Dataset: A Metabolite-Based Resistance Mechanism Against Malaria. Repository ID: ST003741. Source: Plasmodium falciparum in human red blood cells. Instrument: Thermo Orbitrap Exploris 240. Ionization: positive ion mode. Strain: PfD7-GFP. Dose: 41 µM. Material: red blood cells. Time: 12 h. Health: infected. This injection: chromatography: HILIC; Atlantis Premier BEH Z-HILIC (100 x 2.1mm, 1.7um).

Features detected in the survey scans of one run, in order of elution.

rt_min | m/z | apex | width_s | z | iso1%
16.69 | 800.3135 | 2.9e5 | 16 | - | -
16.69 | 888.2911 | 2.6e5 | 23 | - | -
16.69 | 309.9740 | 2.5e5 | 8 | - | -
16.69 | 894.7609 | 2.4e5 | 8 | - | -
16.69 | 851.4958 | 2.1e5 | 6 | - | -
16.69 | 146.0296 | 2.1e5 | 7 | - | -
16.69 | 795.9985 | 1.9e5 | 13 | - | -
16.69 | 123.0401 | 1.9e5 | 8 | - | -
16.69 | 225.9862 | 1.8e5 | 6 | - | -
16.69 | 850.1066 | 1.8e5 | 6 | - | -
16.69 | 805.4214 | 1.6e5 | 16 | - | -
16.69 | 801.4726 | 1.4e5 | 11 | - | -
16.69 | 839.2210 | 1.4e5 | 17 | - | -
16.69 | 887.7008 | 1.3e5 | 15 | - | -
16.71 | 893.4679 | 5.7e5 | 7 | - | -
16.71 | 759.5997 | 4.6e5 | 11 | - | -
16.71 | 800.6813 | 4.4e5 | 8 | 1 | 45
16.71 | 337.9689 | 4.3e5 | 8 | 1 | 37
16.71 | 846.1076 | 3.8e5 | 13 | 1 | 58
16.71 | 800.5251 | 3.7e5 | 13 | 1 | 75
16.71 | 801.8396 | 3.5e5 | 8 | - | -
16.71 | 94.0448 | 3.4e5 | 7 | - | -
16.71 | 839.4412 | 3.2e5 | 5 | - | -
16.71 | 721.0964 | 3.1e5 | 18 | - | -
16.71 | 797.9988 | 3.1e5 | 15 | - | -
16.71 | 758.6508 | 3.0e5 | 12 | - | -
16.71 | 797.9464 | 3.0e5 | 41 | - | -
16.71 | 801.8914 | 2.8e5 | 9 | - | -
16.71 | 894.7019 | 2.7e5 | 16 | - | -
16.71 | 846.4418 | 2.5e5 | 18 | - | -
16.71 | 847.4425 | 2.4e5 | 7 | - | -
16.71 | 848.9406 | 2.3e5 | 12 | - | -
16.71 | 852.6613 | 2.1e5 | 6 | - | -
16.71 | 378.9955 | 2.0e5 | 6 | - | -
16.71 | 853.9380 | 2.0e5 | 7 | - | -
16.71 | 896.2299 | 1.9e5 | 8 | - | -
16.71 | 795.4190 | 1.8e5 | 16 | - | -
16.71 | 839.1632 | 1.8e5 | 12 | - | -
16.71 | 82.5369 | 1.7e5 | 5 | - | -
16.71 | 898.6440 | 1.7e5 | 7 | - | -
16.71 | 888.5244 | 1.6e5 | 9 | - | -
16.71 | 355.9795 | 1.6e5 | 5 | - | -
16.71 | 848.2174 | 1.6e5 | 15 | 2 | 142
16.71 | 722.4758 | 1.4e5 | 10 | - | -
16.71 | 896.0532 | 1.4e5 | 6 | - | -
16.71 | 848.9971 | 1.3e5 | 11 | - | -
16.72 | 759.5006 | 5.2e5 | 9 | 1 | 46
16.72 | 758.4504 | 5.1e5 | 12 | - | -
16.72 | 893.3505 | 4.9e5 | 12 | - | -
16.72 | 845.1071 | 4.0e5 | 8 | - | -
16.72 | 845.2207 | 3.9e5 | 10 | 1 | 61
16.72 | 846.3305 | 3.8e5 | 7 | - | -
16.72 | 800.6293 | 3.6e5 | 9 | 1 | 81
16.72 | 892.3510 | 3.5e5 | 12 | - | -
16.72 | 892.4690 | 3.0e5 | 14 | - | -
16.72 | 845.1670 | 2.9e5 | 13 | - | -
16.72 | 797.8948 | 2.9e5 | 17 | 1 | 53
16.72 | 801.9450 | 2.7e5 | 9 | - | -
16.72 | 894.5844 | 2.6e5 | 16 | - | -
16.72 | 845.2729 | 2.5e5 | 5 | 2 | 73
16.72 | 849.0528 | 2.4e5 | 10 | - | -
16.72 | 799.8407 | 2.3e5 | 8 | - | -
16.72 | 894.9970 | 2.0e5 | 6 | - | -
16.72 | 839.2759 | 1.9e5 | 9 | - | -
16.72 | 73.5317 | 1.9e5 | 6 | - | -
16.72 | 849.9945 | 1.8e5 | 14 | - | -
16.72 | 851.4409 | 1.7e5 | 13 | - | -
16.72 | 795.9469 | 1.6e5 | 12 | - | -
16.72 | 804.7326 | 1.6e5 | 6 | - | -
16.72 | 803.0993 | 1.4e5 | 9 | - | -
16.74 | 891.7632 | 5.1e5 | 4 | - | -
16.74 | 846.1623 | 4.1e5 | 12 | 1 | 50
16.74 | 800.4720 | 4.0e5 | 12 | - | -
16.74 | 844.9984 | 3.8e5 | 7 | - | -
16.74 | 842.2222 | 3.4e5 | 21 | - | -
16.74 | 758.5003 | 3.4e5 | 17 | - | -
16.74 | 892.5270 | 3.0e5 | 12 | - | -
16.74 | 891.3522 | 2.8e5 | 15 | - | -
16.74 | 847.5528 | 2.8e5 | 9 | - | -
16.74 | 891.7043 | 2.8e5 | 17 | - | -
16.74 | 802.8905 | 2.7e5 | 9 | - | -
16.74 | 850.1650 | 2.5e5 | 10 | - | -
16.74 | 846.4967 | 2.4e5 | 13 | - | -
16.74 | 723.2394 | 2.4e5 | 20 | - | -
16.74 | 804.2592 | 2.2e5 | 5 | - | -
16.74 | 849.9392 | 2.2e5 | 7 | - | -
16.74 | 838.2181 | 2.0e5 | 25 | - | -
16.74 | 804.5735 | 1.9e5 | 9 | - | -
16.74 | 851.2140 | 1.7e5 | 6 | - | -
16.74 | 846.5516 | 1.6e5 | 6 | - | -
16.74 | 886.4669 | 1.4e5 | 6 | - | -
16.74 | 891.6448 | 1.4e5 | 22 | - | -
16.75 | 842.3314 | 5.6e5 | 15 | 2 | 105
16.75 | 800.3666 | 4.6e5 | 10 | - | -
16.75 | 800.4194 | 4.0e5 | 12 | - | -
16.75 | 798.5786 | 3.9e5 | 9 | - | -
16.75 | 843.9977 | 3.8e5 | 14 | - | -
16.75 | 844.9422 | 3.4e5 | 16 | - | -
16.75 | 889.6442 | 3.2e5 | 9 | - | -
16.75 | 758.5991 | 2.9e5 | 10 | - | -
